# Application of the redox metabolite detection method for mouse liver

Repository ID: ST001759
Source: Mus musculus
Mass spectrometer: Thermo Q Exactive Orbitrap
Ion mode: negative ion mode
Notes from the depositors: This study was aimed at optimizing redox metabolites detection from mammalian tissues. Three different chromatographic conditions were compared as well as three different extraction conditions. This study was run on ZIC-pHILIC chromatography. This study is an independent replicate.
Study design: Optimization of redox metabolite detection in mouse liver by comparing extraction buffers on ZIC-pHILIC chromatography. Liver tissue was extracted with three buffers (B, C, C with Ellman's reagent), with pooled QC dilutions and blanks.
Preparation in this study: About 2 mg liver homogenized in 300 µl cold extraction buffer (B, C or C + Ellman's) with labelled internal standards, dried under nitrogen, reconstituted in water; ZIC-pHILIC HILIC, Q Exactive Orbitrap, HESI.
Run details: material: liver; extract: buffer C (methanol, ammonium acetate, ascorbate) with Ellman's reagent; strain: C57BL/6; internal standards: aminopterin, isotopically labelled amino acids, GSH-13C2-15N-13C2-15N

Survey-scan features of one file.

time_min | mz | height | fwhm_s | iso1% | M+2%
1.91 | 185.969 | 5.2e4 | 12 | - | -
1.91 | 382.998 | 4.8e4 | 4 | - | -
1.91 | 277.145 | 4.6e4 | 6 | - | -
1.91 | 209.987 | 4.4e4 | 6 | - | -
1.91 | 313.165 | 4.3e4 | 16 | - | -
1.91 | 92.022 | 4.2e4 | 87 | - | -
1.91 | 151.981 | 3.8e4 | 6 | - | -
1.91 | 280.952 | 3.7e4 | 6 | - | -
1.91 | 416.948 | 3.5e4 | 6 | - | -
1.91 | 168.966 | 3.2e4 | 6 | - | -
1.91 | 251.096 | 2.6e4 | 12 | - | -
1.91 | 508.906 | 2.6e4 | 7 | - | -
1.91 | 257.990 | 2.5e4 | 7 | - | -
1.91 | 197.155 | 2.5e4 | 6 | - | -
1.93 | 332.006 | 2.0e5 | 9 | - | -
1.93 | 317.990 | 1.3e5 | 8 | - | -
1.93 | 275.979 | 9.3e4 | 9 | - | -
1.93 | 391.025 | 8.5e4 | 8 | 25 | -
1.93 | 485.992 | 4.2e4 | 9 | - | -
1.93 | 522.921 | 3.8e4 | 9 | - | -
1.93 | 229.993 | 3.0e4 | 7 | - | -
1.93 | 251.201 | 2.3e4 | 9 | - | -
1.94 | 845.580 | 3.0e5 | 27 | - | -
1.94 | 152.989 | 3.0e5 | 12 | - | -
1.94 | 275.008 | 2.9e5 | 8 | 13 | 10
1.94 | 169.992 | 2.9e5 | 12 | - | -
1.94 | 832.988 | 1.7e5 | 9 | 44 | -
1.94 | 792.545 | 1.7e5 | 27 | 43 | -
1.94 | 671.468 | 1.6e5 | 18 | 44 | -
1.94 | 349.009 | 1.4e5 | 10 | 35 | -
1.94 | 440.953 | 1.3e5 | 8 | - | -
1.94 | 274.000 | 1.2e5 | 7 | - | -
1.94 | 260.992 | 1.1e5 | 9 | - | -
1.94 | 334.994 | 1.1e5 | 9 | - | -
1.94 | 794.559 | 9.8e4 | 34 | - | -
1.94 | 697.485 | 9.1e4 | 22 | - | -
1.94 | 673.485 | 7.9e4 | 20 | - | -
1.94 | 277.217 | 6.6e4 | 13 | - | -
1.94 | 251.013 | 5.6e4 | 8 | - | -
1.94 | 336.021 | 4.8e4 | 6 | - | -
1.94 | 722.517 | 4.8e4 | 16 | - | -
1.94 | 336.013 | 4.8e4 | 9 | - | -
1.94 | 873.610 | 4.6e4 | 34 | - | -
1.94 | 259.984 | 4.5e4 | 9 | - | -
1.94 | 290.991 | 4.2e4 | 9 | - | -
1.94 | 269.212 | 4.0e4 | 10 | - | -
1.94 | 167.005 | 3.9e4 | 7 | - | -
1.94 | 299.259 | 3.9e4 | 4 | - | -
1.94 | 618.586 | 3.8e4 | 10 | - | -
1.94 | 568.269 | 3.6e4 | 7 | - | -
1.94 | 123.999 | 3.3e4 | 10 | - | -
1.94 | 85.173 | 2.6e4 | 12 | - | -
1.96 | 291.003 | 3.4e5 | 8 | 17 | 11
1.96 | 393.023 | 2.9e5 | 9 | 15 | 11
1.96 | 322.998 | 3.6e4 | 6 | - | -
1.96 | 265.157 | 5.0e4 | 9 | - | -
1.96 | 379.027 | 4.9e4 | 5 | - | -
1.96 | 299.202 | 4.3e4 | 6 | - | -
1.96 | 182.010 | 3.7e4 | 27 | - | -
1.96 | 544.268 | 2.8e4 | 10 | - | -
1.96 | 96.985 | 2.7e4 | 22 | - | -
1.96 | 165.997 | 2.6e4 | 15 | - | -
1.98 | 275.964 | 6.4e4 | 9 | - | -
1.98 | 615.172 | 2.9e4 | 12 | 33 | -
1.99 | 619.291 | 2.1e5 | 12 | 34 | 16
1.99 | 349.977 | 1.0e5 | 6 | - | -
1.99 | 456.974 | 9.4e4 | 10 | 30 | 52
1.99 | 394.966 | 8.7e4 | 3 | - | -
1.99 | 385.224 | 6.7e4 | 9 | 29 | -
1.99 | 373.260 | 6.4e4 | 9 | - | -
1.99 | 229.001 | 6.2e4 | 8 | - | -
1.99 | 269.139 | 5.6e4 | 7 | - | -
1.99 | 134.895 | 5.5e4 | 6 | - | -
1.99 | 639.901 | 4.7e4 | 9 | 18 | -
1.99 | 849.609 | 4.3e4 | 31 | - | -
1.99 | 524.299 | 3.9e4 | 10 | - | -
1.99 | 236.096 | 3.2e4 | 9 | - | -
1.99 | 644.601 | 3.0e4 | 4 | - | -
1.99 | 551.956 | 2.9e4 | 6 | - | -
1.99 | 245.012 | 2.9e4 | 4 | - | -
1.99 | 193.008 | 2.9e4 | 9 | - | -
1.99 | 131.071 | 2.8e4 | 6 | - | -
1.99 | 597.305 | 2.8e4 | 9 | - | -
1.99 | 234.158 | 2.7e4 | 33 | - | -
1.99 | 441.956 | 2.7e4 | 7 | - | -
1.99 | 351.055 | 2.7e4 | 4 | - | -
1.99 | 91.065 | 2.6e4 | 21 | - | -
1.99 | 332.975 | 2.4e4 | 9 | - | -
2.01 | 377.070 | 5.9e4 | 7 | - | -
2.01 | 599.321 | 3.0e5 | 15 | 34 | 9
2.01 | 114.936 | 9.2e4 | 7 | - | -
2.01 | 496.274 | 6.6e4 | 12 | 22 | -
2.01 | 354.102 | 5.3e4 | 7 | - | -
2.01 | 743.545 | 4.6e4 | 19 | - | -
2.01 | 350.985 | 3.5e4 | 7 | - | -
2.01 | 196.011 | 3.2e4 | 7 | - | -
2.01 | 503.973 | 2.4e4 | 7 | - | -
2.04 | 258.008 | 2.6e5 | 8 | 13 | -
2.04 | 740.446 | 3.8e4 | 15 | - | -
2.04 | 748.530 | 2.8e4 | 6 | - | -
2.04 | 721.484 | 2.5e4 | 13 | - | -
2.06 | 524.278 | 5.4e4 | 13 | - | -
2.06 | 371.208 | 4.9e4 | 9 | - | -
2.06 | 478.294 | 1.5e5 | 16 | - | -
2.06 | 848.603 | 1.2e5 | 40 | - | -
2.06 | 763.565 | 7.3e4 | 25 | - | -
2.06 | 571.290 | 7.2e4 | 13 | 31 | -
2.06 | 500.278 | 6.2e4 | 14 | - | -
2.06 | 210.041 | 6.0e4 | 9 | - | -
2.06 | 261.007 | 5.7e4 | 9 | - | -
2.06 | 163.062 | 4.4e4 | 87 | - | -
2.06 | 241.145 | 3.4e4 | 32 | - | -
2.06 | 465.304 | 3.0e4 | 4 | - | -
2.06 | 253.145 | 2.9e4 | 8 | - | -
2.08 | 628.328 | 5.6e4 | 14 | 49 | -
2.08 | 586.364 | 3.5e4 | 15 | - | -
2.09 | 512.269 | 2.0e5 | 15 | 28 | -
2.09 | 201.023 | 1.4e5 | 9 | - | -
2.09 | 604.326 | 9.6e4 | 15 | 32 | -
2.09 | 207.139 | 3.6e4 | 49 | - | -
2.09 | 606.342 | 3.3e4 | 9 | - | -
2.09 | 125.900 | 2.8e4 | 9 | - | -
2.09 | 476.278 | 2.7e4 | 13 | - | -
2.09 | 151.076 | 2.6e4 | 19 | - | -
2.09 | 221.118 | 2.5e4 | 6 | - | -
2.09 | 463.283 | 2.5e4 | 9 | - | -
2.09 | 525.281 | 2.4e4 | 9 | - | -
2.11 | 435.252 | 1.0e5 | 18 | - | -
2.11 | 437.268 | 1.0e5 | 17 | 31 | -
2.11 | 354.962 | 5.4e4 | 9 | - | -
2.11 | 356.959 | 2.6e4 | 9 | - | -
2.11 | 452.279 | 2.9e5 | 15 | 21 | 5
2.11 | 582.343 | 2.7e5 | 14 | 27 | -
2.11 | 580.327 | 2.6e5 | 13 | 32 | -
2.11 | 480.310 | 2.1e5 | 17 | 27 | 3
2.11 | 479.298 | 4.7e4 | 12 | - | -
2.11 | 795.563 | 3.5e4 | 37 | - | -
2.11 | 223.134 | 3.5e4 | 9 | - | -
2.11 | 123.056 | 3.2e4 | 15 | - | -
2.11 | 501.322 | 3.1e4 | 15 | 50 | -
2.11 | 570.342 | 2.6e4 | 12 | - | -
2.14 | 494.326 | 5.3e4 | 12 | - | -
2.14 | 433.237 | 5.1e4 | 16 | 31 | -
2.14 | 166.041 | 4.3e4 | 19 | - | -
2.14 | 137.024 | 3.7e4 | 72 | - | -
2.14 | 196.025 | 3.6e4 | 9 | - | -
2.14 | 159.066 | 3.1e4 | 6 | - | -
2.14 | 167.038 | 2.6e4 | 9 | - | -
2.14 | 431.219 | 2.5e4 | 10 | - | -
2.14 | 450.263 | 2.4e4 | 12 | - | -
2.14 | 213.015 | 2.4e4 | 10 | - | -
2.16 | 409.237 | 3.3e5 | 16 | 22 | -
2.16 | 471.312 | 3.4e4 | 13 | - | -
2.16 | 243.992 | 9.6e4 | 9 | - | -
2.16 | 149.010 | 3.2e4 | 12 | - | -
2.16 | 436.256 | 3.2e4 | 11 | - | -
2.16 | 103.999 | 2.8e4 | 24 | - | -
2.16 | 117.056 | 2.8e4 | 18 | - | -
2.16 | 847.661 | 2.6e4 | 6 | - | -
2.19 | 412.118 | 7.8e4 | 9 | 18 | -
2.19 | 554.311 | 6.0e4 | 15 | - | -
2.19 | 896.602 | 2.7e4 | 12 | - | -
2.19 | 307.264 | 2.5e4 | 12 | - | -
2.19 | 165.997 | 2.4e4 | 7 | - | -
2.19 | 166.023 | 2.4e4 | 7 | - | -
2.21 | 173.118 | 3.7e4 | 10 | - | -
2.21 | 200.129 | 3.4e4 | 6 | - | -
2.21 | 122.036 | 3.1e4 | 22 | - | -
2.21 | 131.035 | 2.9e4 | 28 | - | -
2.21 | 806.502 | 2.9e4 | 9 | - | -
2.21 | 103.040 | 2.7e4 | 18 | - | -
2.21 | 277.156 | 2.4e4 | 9 | - | -
2.24 | 194.906 | 7.3e4 | 6 | - | -
2.24 | 214.018 | 5.9e4 | 9 | - | -
2.24 | 394.966 | 5.8e4 | 4 | - | -
2.24 | 163.113 | 4.0e4 | 84 | - | -
2.24 | 153.092 | 3.7e4 | 43 | - | -
2.24 | 137.967 | 3.6e4 | 57 | - | -
2.24 | 143.916 | 3.2e4 | 15 | - | -
2.24 | 232.925 | 2.9e4 | 4 | - | -
2.24 | 180.034 | 2.5e4 | 6 | - | -
2.24 | 272.063 | 2.5e4 | 4 | - | -
2.25 | 242.176 | 1.3e5 | 8 | 23 | -
2.25 | 361.203 | 9.8e4 | 9 | 20 | -
2.26 | 123.902 | 8.1e4 | 91 | - | -
2.26 | 187.007 | 5.0e4 | 7 | - | -
2.26 | 487.307 | 4.4e4 | 17 | - | -
2.26 | 132.929 | 4.4e4 | 34 | - | -
2.26 | 302.061 | 3.8e4 | 9 | - | -
2.26 | 873.676 | 3.2e4 | 30 | - | -
2.26 | 127.040 | 2.9e4 | 16 | - | -
2.26 | 122.033 | 2.9e4 | 22 | - | -
2.26 | 209.055 | 2.8e4 | 10 | - | -
2.26 | 91.040 | 2.5e4 | 18 | - | -
2.28 | 346.051 | 8.0e4 | 7 | - | -
2.28 | 114.936 | 1.2e5 | 9 | - | -
2.28 | 312.055 | 7.2e4 | 9 | - | -
2.28 | 186.114 | 6.4e4 | 9 | - | -
2.28 | 246.992 | 4.4e4 | 7 | - | -
2.28 | 295.898 | 3.8e4 | 6 | - | -
